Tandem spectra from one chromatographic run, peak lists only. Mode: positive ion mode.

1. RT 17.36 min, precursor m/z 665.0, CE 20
(105.0;9.9)
(187.0;13.3)
(255.0;23.4)
(269.0;100.0)
(270.0;8.4)
(351.0;14.2)
(419.0;22.4)
(433.0;41.4)
(501.0;55.1)
(502.0;9.0)
(515.0;42.0)
(516.0;7.8)
(583.0;9.9)
(665.0;17.1)

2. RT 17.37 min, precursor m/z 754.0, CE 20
(187.0;17.4)
(255.0;7.4)
(269.0;98.2)
(351.0;15.8)
(419.0;17.8)
(433.0;98.3)
(434.0;13.8)
(501.0;38.1)
(515.0;100.0)
(516.0;16.1)
(583.0;12.6)
(597.0;26.1)
(665.0;11.5)
(679.0;17.8)

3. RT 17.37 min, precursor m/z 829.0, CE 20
(269.0;39.2)
(351.0;15.8)
(419.0;24.1)
(433.0;80.3)
(501.0;67.6)
(502.0;10.1)
(515.0;100.0)
(516.0;12.9)
(583.0;15.0)
(597.0;12.7)
(665.0;34.4)
(679.0;20.4)
(747.0;10.5)
(829.0;54.7)

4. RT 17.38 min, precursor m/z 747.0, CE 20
(255.0;24.5)
(269.0;100.0)
(270.0;12.0)
(351.0;21.6)
(419.0;46.8)
(433.0;83.6)
(434.0;14.4)
(501.0;60.2)
(515.0;57.0)
(516.0;9.2)
(583.0;61.3)
(597.0;36.4)
(665.0;25.0)
(747.0;34.8)

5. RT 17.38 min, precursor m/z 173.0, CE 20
(70.1;100.0)
(91.0;29.6)
(105.0;39.6)
(116.1;23.6)
(130.1;8.5)

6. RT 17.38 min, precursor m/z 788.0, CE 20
(105.0;9.8)
(187.0;9.9)
(269.0;87.3)
(351.0;16.7)
(419.0;9.9)
(433.0;72.2)
(434.0;13.3)
(501.0;24.7)
(515.0;100.0)
(516.0;12.2)
(583.0;9.5)
(597.0;27.9)
(679.0;18.9)
(761.0;14.5)

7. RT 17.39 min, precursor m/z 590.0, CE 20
(105.0;24.7)
(187.0;30.9)
(255.0;16.0)
(269.0;100.0)
(270.0;6.1)
(351.0;11.7)
(419.0;12.3)
(433.0;36.8)
(434.0;5.1)
(501.0;17.6)
(502.0;3.0)
(515.0;36.7)
(516.0;5.9)
(583.0;4.8)

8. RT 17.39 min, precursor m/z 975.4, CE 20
(269.0;44.5)
(433.0;45.0)
(515.0;100.0)
(516.0;17.7)
(597.0;35.2)
(679.0;36.0)
(761.0;25.8)
(843.0;23.1)
(925.0;16.5)

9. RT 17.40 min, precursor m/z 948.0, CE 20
(269.0;53.3)
(433.0;72.1)
(501.0;22.0)
(515.0;100.0)
(516.0;22.6)
(597.0;42.2)
(679.0;45.5)
(761.0;26.2)
(843.0;28.8)
(925.0;15.4)

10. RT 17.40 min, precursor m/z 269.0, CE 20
(105.0;100.0)
(106.0;5.1)
(187.0;27.2)

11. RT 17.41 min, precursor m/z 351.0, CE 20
(105.0;100.0)
(187.0;37.2)
(269.0;20.3)

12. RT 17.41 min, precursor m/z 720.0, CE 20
(105.0;12.3)
(187.0;21.8)
(269.0;100.0)
(270.0;7.4)
(351.0;19.3)
(433.0;90.6)
(434.0;12.3)
(435.0;4.0)
(515.0;99.7)
(516.0;11.7)
(517.0;4.1)
(597.0;30.1)
(598.0;3.8)
(679.0;18.4)

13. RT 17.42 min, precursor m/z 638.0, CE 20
(105.0;16.0)
(187.0;26.0)
(269.0;100.0)
(270.0;6.4)
(351.0;12.1)
(433.0;56.2)
(434.0;8.4)
(515.0;53.6)
(516.0;6.8)
(597.0;15.9)

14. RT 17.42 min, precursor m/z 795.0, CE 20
(269.0;81.9)
(351.0;13.5)
(419.0;18.3)
(433.0;88.0)
(434.0;9.2)
(501.0;34.6)
(515.0;100.0)
(516.0;14.1)
(583.0;15.6)
(597.0;34.3)
(665.0;13.2)
(679.0;22.4)
(747.0;10.4)
(761.0;10.0)

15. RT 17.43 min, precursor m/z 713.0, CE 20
(105.0;10.8)
(187.0;13.6)
(255.0;12.4)
(269.0;100.0)
(270.0;8.2)
(351.0;16.7)
(419.0;16.6)
(433.0;68.7)
(501.0;29.2)
(515.0;70.6)
(516.0;10.5)
(583.0;12.2)
(597.0;18.4)
(679.0;13.2)

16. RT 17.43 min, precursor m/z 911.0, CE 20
(269.0;32.2)
(419.0;21.0)
(433.0;70.2)
(501.0;64.2)
(515.0;100.0)
(583.0;29.5)
(597.0;43.0)
(665.0;32.4)
(679.0;26.2)
(747.0;30.2)
(761.0;15.8)
(829.0;29.1)
(911.0;71.5)

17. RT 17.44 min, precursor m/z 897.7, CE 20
(269.0;40.8)
(433.0;75.5)
(515.0;100.0)
(597.0;40.8)
(679.0;36.0)
(761.0;26.7)
(843.0;26.1)

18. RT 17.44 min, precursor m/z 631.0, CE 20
(105.0;15.5)
(187.0;27.9)
(255.0;13.6)
(269.0;100.0)
(270.0;7.6)
(351.0;13.5)
(419.0;14.4)
(433.0;49.9)
(434.0;5.8)
(501.0;18.0)
(515.0;38.5)
(516.0;6.1)
(583.0;8.5)
(597.0;11.5)

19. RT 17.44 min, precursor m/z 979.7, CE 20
(269.0;32.7)
(433.0;58.2)
(515.0;100.0)
(597.0;41.0)
(679.0;51.9)
(761.0;34.7)
(843.0;38.1)
(925.0;18.6)

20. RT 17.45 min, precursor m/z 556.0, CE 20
(105.0;36.1)
(187.0;45.4)
(269.0;100.0)
(270.0;6.5)
(351.0;8.5)
(433.0;40.1)
(434.0;4.2)
(515.0;30.9)
(516.0;4.2)

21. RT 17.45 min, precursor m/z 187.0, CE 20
(105.0;100.0)

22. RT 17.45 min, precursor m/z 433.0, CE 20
(105.0;100.0)
(187.0;61.8)
(269.0;63.6)
(270.0;3.7)

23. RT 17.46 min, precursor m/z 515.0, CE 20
(105.0;46.4)
(187.0;73.6)
(188.0;3.5)
(269.0;100.0)
(270.0;6.0)
(351.0;10.5)
(433.0;36.5)
(434.0;3.9)
(515.0;8.7)

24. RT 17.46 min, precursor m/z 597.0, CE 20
(105.0;13.7)
(187.0;30.1)
(269.0;100.0)
(270.0;5.6)
(351.0;5.7)
(433.0;38.0)
(434.0;4.5)
(515.0;27.2)
(516.0;4.4)
(597.0;4.9)

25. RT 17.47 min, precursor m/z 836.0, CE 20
(269.0;59.7)
(351.0;13.2)
(419.0;9.4)
(433.0;60.5)
(501.0;25.0)
(515.0;100.0)
(516.0;13.7)
(583.0;9.1)
(597.0;27.5)
(665.0;12.8)
(679.0;24.0)
(747.0;6.9)
(761.0;11.9)
(829.0;11.9)

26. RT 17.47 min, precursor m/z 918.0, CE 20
(269.0;32.2)
(419.0;13.1)
(433.0;51.3)
(501.0;16.9)
(515.0;100.0)
(516.0;11.3)
(583.0;10.6)
(597.0;28.7)
(665.0;12.1)
(679.0;31.7)
(747.0;10.8)
(761.0;16.7)
(829.0;12.2)
(843.0;24.0)

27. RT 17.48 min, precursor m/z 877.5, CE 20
(269.0;38.9)
(351.0;14.0)
(419.0;13.7)
(433.0;68.8)
(501.0;25.7)
(515.0;100.0)
(516.0;14.6)
(597.0;38.1)
(665.0;12.7)
(679.0;30.3)
(747.0;12.3)
(761.0;23.3)
(829.0;16.6)
(843.0;18.9)

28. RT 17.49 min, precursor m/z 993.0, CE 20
(269.0;23.1)
(433.0;27.1)
(501.0;47.1)
(515.0;100.0)
(583.0;25.5)
(597.0;31.5)
(665.0;45.9)
(679.0;53.6)
(680.0;17.4)
(747.0;27.9)
(761.0;23.3)
(829.0;51.6)
(843.0;16.4)
(993.0;82.4)

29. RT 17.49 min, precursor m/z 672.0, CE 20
(105.0;12.2)
(187.0;19.1)
(255.0;11.4)
(269.0;100.0)
(351.0;14.4)
(419.0;15.8)
(433.0;52.8)
(434.0;8.6)
(501.0;22.9)
(515.0;51.5)
(516.0;6.5)
(583.0;6.0)
(597.0;9.5)
(665.0;8.0)

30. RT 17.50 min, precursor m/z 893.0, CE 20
(269.0;59.5)
(433.0;67.9)
(515.0;100.0)
(516.0;14.8)
(597.0;32.3)
(679.0;35.8)
(761.0;22.5)
(843.0;22.9)
(844.0;12.8)

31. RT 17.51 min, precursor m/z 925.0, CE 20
(269.0;16.5)
(433.0;47.1)
(434.0;7.4)
(515.0;100.0)
(516.0;13.9)
(597.0;59.5)
(598.0;8.6)
(679.0;45.4)
(680.0;7.1)
(761.0;40.0)
(762.0;8.5)
(843.0;36.0)
(844.0;9.4)
(925.0;56.8)

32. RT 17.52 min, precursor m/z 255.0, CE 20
(91.0;23.8)
(105.0;100.0)
(173.0;4.7)
(187.0;5.0)

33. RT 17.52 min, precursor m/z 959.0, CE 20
(269.0;44.7)
(433.0;55.6)
(501.0;23.9)
(515.0;100.0)
(516.0;15.6)
(583.0;14.3)
(597.0;45.8)
(665.0;15.6)
(679.0;42.7)
(747.0;16.6)
(761.0;43.8)
(829.0;16.0)
(843.0;29.2)
(925.0;18.5)

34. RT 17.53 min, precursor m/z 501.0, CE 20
(91.0;3.7)
(105.0;66.6)
(173.0;10.8)
(187.0;86.2)
(188.0;3.3)
(255.0;44.4)
(269.0;100.0)
(270.0;7.4)
(337.0;9.0)
(351.0;12.3)
(419.0;34.8)
(420.0;4.2)
(433.0;20.9)
(501.0;5.4)

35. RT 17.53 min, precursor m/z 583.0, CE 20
(105.0;19.6)
(173.0;4.5)
(187.0;37.9)
(255.0;38.9)
(269.0;100.0)
(270.0;8.7)
(351.0;7.8)
(419.0;40.6)
(420.0;4.2)
(433.0;34.3)
(434.0;4.9)
(501.0;33.2)
(515.0;14.4)
(583.0;4.3)

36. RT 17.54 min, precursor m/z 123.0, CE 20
(81.0;100.0)

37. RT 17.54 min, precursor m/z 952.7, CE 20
(269.0;27.7)
(433.0;56.8)
(515.0;100.0)
(516.0;12.7)
(597.0;33.7)
(679.0;31.5)
(761.0;20.2)
(843.0;31.6)
(925.0;11.9)

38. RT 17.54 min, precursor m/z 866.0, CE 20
(269.0;39.7)
(351.0;12.6)
(419.0;13.1)
(433.0;61.8)
(501.0;18.8)
(515.0;100.0)
(516.0;12.8)
(583.0;10.0)
(597.0;28.9)
(665.0;10.6)
(679.0;31.5)
(747.0;8.8)
(761.0;15.1)
(843.0;18.9)

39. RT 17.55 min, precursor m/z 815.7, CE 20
(187.0;11.8)
(269.0;65.4)
(351.0;19.6)
(433.0;77.5)
(515.0;100.0)
(516.0;13.0)
(597.0;32.2)
(679.0;24.0)
(761.0;19.4)

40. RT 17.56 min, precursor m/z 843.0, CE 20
(187.0;3.4)
(269.0;24.1)
(351.0;8.4)
(433.0;51.6)
(434.0;6.0)
(515.0;100.0)
(516.0;12.6)
(517.0;4.3)
(597.0;25.6)
(598.0;4.9)
(679.0;43.9)
(680.0;9.7)
(761.0;14.5)
(843.0;56.2)

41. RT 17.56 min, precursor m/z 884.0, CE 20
(269.0;34.1)
(351.0;5.9)
(433.0;49.9)
(434.0;7.4)
(515.0;100.0)
(516.0;13.3)
(597.0;36.4)
(598.0;6.4)
(679.0;32.6)
(680.0;8.6)
(761.0;24.4)
(762.0;4.5)
(843.0;22.9)
(844.0;8.4)

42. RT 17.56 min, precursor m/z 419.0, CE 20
(91.0;6.4)
(105.0;100.0)
(173.0;8.9)
(187.0;49.8)
(255.0;28.5)
(269.0;44.0)
(270.0;3.4)

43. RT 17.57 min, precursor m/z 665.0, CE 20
(105.0;7.3)
(187.0;10.1)
(255.0;24.7)
(269.0;100.0)
(270.0;7.0)
(351.0;14.6)
(419.0;26.4)
(433.0;40.7)
(501.0;61.8)
(502.0;7.9)
(515.0;45.2)
(516.0;6.4)
(583.0;9.0)
(665.0;21.1)

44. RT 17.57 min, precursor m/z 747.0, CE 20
(187.0;9.1)
(255.0;23.9)
(269.0;100.0)
(351.0;17.5)
(419.0;50.2)
(433.0;82.5)
(434.0;13.5)
(501.0;53.9)
(515.0;54.4)
(516.0;9.0)
(583.0;52.4)
(597.0;28.4)
(665.0;18.5)
(747.0;34.2)

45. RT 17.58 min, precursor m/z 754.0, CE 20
(105.0;10.0)
(187.0;15.9)
(269.0;87.9)
(351.0;17.8)
(419.0;16.5)
(433.0;82.2)
(501.0;29.5)
(515.0;100.0)
(516.0;13.9)
(583.0;11.8)
(597.0;23.9)
(665.0;11.3)
(679.0;20.4)
(747.0;8.1)

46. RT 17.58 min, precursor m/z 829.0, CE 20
(255.0;10.5)
(269.0;41.8)
(351.0;17.8)
(419.0;30.8)
(433.0;80.6)
(501.0;65.6)
(515.0;100.0)
(516.0;15.2)
(583.0;17.9)
(597.0;16.7)
(665.0;38.2)
(679.0;18.6)
(747.0;10.5)
(829.0;65.8)

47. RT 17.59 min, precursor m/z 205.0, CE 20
(105.0;100.0)

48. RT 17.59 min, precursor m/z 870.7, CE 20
(269.0;52.9)
(351.0;13.5)
(433.0;64.2)
(501.0;17.7)
(515.0;100.0)
(516.0;12.7)
(597.0;33.2)
(665.0;10.1)
(679.0;34.0)
(761.0;18.0)
(843.0;21.7)

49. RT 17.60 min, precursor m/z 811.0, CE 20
(187.0;14.8)
(269.0;76.6)
(433.0;73.0)
(501.0;15.0)
(515.0;100.0)
(516.0;17.0)
(597.0;29.6)
(679.0;30.7)
(761.0;14.4)

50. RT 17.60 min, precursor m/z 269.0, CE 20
(105.0;100.0)
(106.0;4.1)
(187.0;25.1)

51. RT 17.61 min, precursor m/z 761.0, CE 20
(105.0;4.9)
(187.0;10.3)
(269.0;90.1)
(270.0;5.3)
(351.0;19.4)
(433.0;100.0)
(434.0;11.2)
(515.0;93.8)
(516.0;13.8)
(597.0;62.3)
(598.0;12.2)
(679.0;27.8)
(680.0;4.2)
(761.0;34.2)

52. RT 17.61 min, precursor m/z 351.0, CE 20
(105.0;100.0)
(187.0;37.4)
(269.0;20.9)

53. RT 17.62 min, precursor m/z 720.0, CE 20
(105.0;9.7)
(187.0;16.2)
(269.0;99.0)
(270.0;5.6)
(351.0;18.7)
(433.0;90.9)
(434.0;8.3)
(515.0;100.0)
(516.0;14.1)
(597.0;29.5)
(598.0;5.5)
(679.0;20.0)
(680.0;4.6)

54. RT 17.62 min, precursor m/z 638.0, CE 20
(105.0;17.3)
(187.0;26.0)
(269.0;100.0)
(270.0;6.2)
(351.0;13.5)
(433.0;58.8)
(434.0;6.6)
(515.0;53.8)
(516.0;7.5)
(597.0;17.4)
(598.0;3.1)

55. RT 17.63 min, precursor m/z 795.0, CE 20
(269.0;82.9)
(351.0;13.7)
(419.0;17.4)
(433.0;79.0)
(434.0;9.0)
(501.0;29.7)
(515.0;100.0)
(516.0;16.7)
(583.0;17.1)
(597.0;33.5)
(665.0;12.7)
(679.0;25.9)
(747.0;9.2)
(761.0;11.1)

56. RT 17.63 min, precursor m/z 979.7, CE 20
(269.0;49.4)
(433.0;57.1)
(515.0;100.0)
(597.0;42.5)
(679.0;45.8)
(761.0;27.9)
(843.0;38.7)

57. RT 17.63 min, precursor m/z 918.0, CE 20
(269.0;39.8)
(351.0;11.2)
(433.0;58.8)
(501.0;16.1)
(515.0;100.0)
(516.0;15.0)
(597.0;35.5)
(665.0;13.2)
(679.0;40.7)
(747.0;9.6)
(761.0;18.3)
(829.0;15.4)
(843.0;23.4)
(911.0;10.6)

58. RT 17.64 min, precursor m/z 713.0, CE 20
(105.0;9.2)
(187.0;20.9)
(255.0;10.2)
(269.0;100.0)
(351.0;17.5)
(419.0;19.0)
(433.0;65.2)
(434.0;10.5)
(501.0;28.6)
(515.0;70.5)
(516.0;10.7)
(583.0;13.3)
(597.0;18.4)
(679.0;11.4)

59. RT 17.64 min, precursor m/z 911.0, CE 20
(269.0;35.1)
(419.0;20.8)
(433.0;60.8)
(501.0;53.8)
(515.0;100.0)
(583.0;29.2)
(597.0;51.0)
(665.0;37.0)
(679.0;25.9)
(747.0;30.8)
(761.0;17.5)
(829.0;17.8)
(911.0;54.6)

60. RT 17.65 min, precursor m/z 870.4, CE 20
(187.0;13.0)
(269.0;70.4)
(351.0;11.6)
(433.0;77.3)
(501.0;18.7)
(515.0;100.0)
(516.0;15.1)
(597.0;37.8)
(679.0;29.0)
(761.0;21.4)
(843.0;21.2)

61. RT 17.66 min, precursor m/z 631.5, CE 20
(105.0;15.9)
(187.0;23.7)
(255.0;11.0)
(269.0;100.0)
(270.0;6.6)
(351.0;13.5)
(419.0;16.3)
(433.0;63.8)
(434.0;6.3)
(501.0;28.7)
(515.0;60.1)
(516.0;7.6)
(583.0;12.6)
(597.0;15.4)

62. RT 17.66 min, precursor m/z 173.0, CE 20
(70.1;32.0)
(91.0;76.7)
(105.0;100.0)

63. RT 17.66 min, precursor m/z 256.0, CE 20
(91.0;24.5)
(105.0;100.0)
(173.0;3.6)
(187.0;4.7)

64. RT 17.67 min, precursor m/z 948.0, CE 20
(269.0;41.3)
(433.0;57.5)
(501.0;18.6)
(515.0;100.0)
(516.0;14.2)
(597.0;47.2)
(679.0;45.2)
(761.0;23.0)
(843.0;23.2)

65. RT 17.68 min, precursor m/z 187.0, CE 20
(105.0;100.0)

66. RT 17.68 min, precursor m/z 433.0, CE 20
(105.0;100.0)
(187.0;55.8)
(269.0;60.5)
(270.0;3.8)

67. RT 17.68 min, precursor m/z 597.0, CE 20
(105.0;15.1)
(187.0;34.2)
(269.0;100.0)
(270.0;6.4)
(351.0;6.2)
(433.0;39.0)
(434.0;4.1)
(515.0;29.9)
(516.0;4.6)
(597.0;5.7)

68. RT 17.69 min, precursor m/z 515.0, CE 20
(105.0;46.5)
(187.0;75.3)
(188.0;3.2)
(269.0;100.0)
(270.0;6.3)
(351.0;10.1)
(433.0;30.4)
(434.0;3.6)
(515.0;7.6)

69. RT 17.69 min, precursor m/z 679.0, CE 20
(105.0;5.7)
(187.0;14.1)
(269.0;100.0)
(270.0;6.6)
(351.0;16.3)
(433.0;54.7)
(434.0;6.6)
(515.0;78.6)
(516.0;12.3)
(597.0;12.8)
(679.0;25.4)

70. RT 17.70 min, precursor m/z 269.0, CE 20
(105.0;100.0)
(187.0;9.5)

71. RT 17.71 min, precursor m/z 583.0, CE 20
(105.0;18.4)
(173.0;4.2)
(187.0;32.6)
(255.0;33.8)
(269.0;100.0)
(270.0;7.7)
(351.0;7.0)
(419.0;35.6)
(433.0;29.2)
(434.0;3.9)
(501.0;26.8)
(502.0;4.2)
(515.0;11.3)
(583.0;5.5)

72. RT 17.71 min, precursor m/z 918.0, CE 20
(269.0;34.0)
(433.0;63.2)
(501.0;22.3)
(515.0;100.0)
(516.0;14.6)
(583.0;11.9)
(597.0;39.4)
(665.0;12.6)
(679.0;34.9)
(747.0;13.7)
(761.0;21.3)
(829.0;20.2)
(843.0;23.3)
(911.0;10.9)

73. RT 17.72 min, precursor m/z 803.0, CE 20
(187.0;7.2)
(269.0;63.4)
(270.0;5.6)
(351.0;11.4)
(433.0;83.6)
(434.0;8.6)
(515.0;100.0)
(516.0;14.6)
(597.0;43.8)
(598.0;7.0)
(679.0;28.2)
(680.0;5.7)
(761.0;23.1)
(762.0;4.5)

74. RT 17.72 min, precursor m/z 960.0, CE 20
(269.0;29.1)
(433.0;51.1)
(501.0;19.5)
(515.0;100.0)
(597.0;47.8)
(665.0;13.1)
(679.0;42.3)
(747.0;11.4)
(761.0;27.0)
(843.0;38.1)
(911.0;12.2)
(925.0;15.9)

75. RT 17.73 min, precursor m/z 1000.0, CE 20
(269.0;21.2)
(433.0;42.4)
(501.0;15.6)
(515.0;100.0)
(597.0;39.9)
(665.0;14.1)
(679.0;39.4)
(747.0;14.1)
(761.0;27.2)
(829.0;18.9)
(843.0;34.1)
(925.0;15.8)

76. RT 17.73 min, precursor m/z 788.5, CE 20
(187.0;11.4)
(269.0;74.7)
(351.0;17.6)
(419.0;13.0)
(433.0;88.9)
(501.0;22.6)
(515.0;100.0)
(516.0;17.0)
(583.0;12.1)
(597.0;35.7)
(679.0;23.8)
(761.0;16.8)

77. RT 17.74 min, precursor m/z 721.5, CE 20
(105.0;7.7)
(187.0;17.3)
(269.0;100.0)
(270.0;6.4)
(351.0;12.9)
(433.0;93.5)
(434.0;11.3)
(515.0;96.6)
(516.0;13.6)
(517.0;3.2)
(597.0;28.3)
(598.0;5.0)
(679.0;17.4)
(680.0;3.5)

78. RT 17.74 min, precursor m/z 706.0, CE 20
(105.0;16.2)
(187.0;33.4)
(255.0;10.3)
(269.0;100.0)
(351.0;13.1)
(419.0;11.3)
(433.0;66.9)
(501.0;14.8)
(515.0;67.4)
(583.0;8.9)
(597.0;13.5)
(679.0;12.1)

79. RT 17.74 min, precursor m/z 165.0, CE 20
(105.0;100.0)

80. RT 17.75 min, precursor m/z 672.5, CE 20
(105.0;14.0)
(187.0;20.1)
(255.0;11.7)
(269.0;100.0)
(270.0;8.0)
(351.0;14.7)
(419.0;14.2)
(433.0;53.0)
(434.0;7.6)
(501.0;25.7)
(515.0;55.8)
(516.0;9.2)
(597.0;9.2)
(665.0;7.7)

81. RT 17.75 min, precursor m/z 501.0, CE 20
(91.0;4.2)
(105.0;68.5)
(173.0;11.5)
(187.0;74.8)
(255.0;47.4)
(269.0;100.0)
(270.0;8.4)
(337.0;10.2)
(351.0;10.4)
(419.0;34.6)
(420.0;3.6)
(433.0;21.6)
(434.0;3.7)
(501.0;7.8)

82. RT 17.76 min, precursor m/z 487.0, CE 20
(105.0;65.5)
(187.0;100.0)
(255.0;59.9)
(269.0;81.6)

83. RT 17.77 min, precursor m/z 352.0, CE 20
(105.0;100.0)
(187.0;37.0)
(269.0;19.9)

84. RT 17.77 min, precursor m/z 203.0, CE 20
(105.0;100.0)

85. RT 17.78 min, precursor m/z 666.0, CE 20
(105.0;9.0)
(187.0;13.9)
(255.0;24.8)
(269.0;100.0)
(337.0;8.3)
(351.0;13.6)
(419.0;27.7)
(433.0;35.9)
(434.0;6.2)
(501.0;46.1)
(502.0;9.3)
(515.0;38.9)
(516.0;6.1)
(583.0;9.7)

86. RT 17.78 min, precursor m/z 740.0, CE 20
(269.0;100.0)
(433.0;77.6)

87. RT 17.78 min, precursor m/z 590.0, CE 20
(105.0;24.0)
(187.0;31.6)
(255.0;14.0)
(269.0;100.0)
(270.0;6.6)
(351.0;9.2)
(419.0;12.4)
(433.0;37.2)
(434.0;4.2)
(501.0;18.1)
(515.0;28.2)
(516.0;5.2)
(583.0;3.7)

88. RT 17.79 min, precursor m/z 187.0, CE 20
(105.0;100.0)

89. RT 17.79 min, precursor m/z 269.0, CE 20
(105.0;100.0)
(187.0;9.1)

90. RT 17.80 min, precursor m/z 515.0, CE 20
(105.0;49.1)
(187.0;71.4)
(188.0;3.1)
(269.0;100.0)
(270.0;6.1)
(351.0;10.8)
(433.0;34.1)
(434.0;3.7)
(515.0;8.4)

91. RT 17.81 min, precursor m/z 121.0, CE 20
(81.0;100.0)

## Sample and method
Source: Homo sapiens
Acquired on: Bruker Impact II QqTOF
Study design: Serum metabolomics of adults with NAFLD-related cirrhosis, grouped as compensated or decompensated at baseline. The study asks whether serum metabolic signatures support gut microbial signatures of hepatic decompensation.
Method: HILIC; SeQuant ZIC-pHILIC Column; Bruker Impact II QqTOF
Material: serum
Clinical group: compensated NAFLD-related cirrhosis
Sample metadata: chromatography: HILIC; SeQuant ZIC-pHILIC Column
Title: Cirrhosis-related metabolomics study
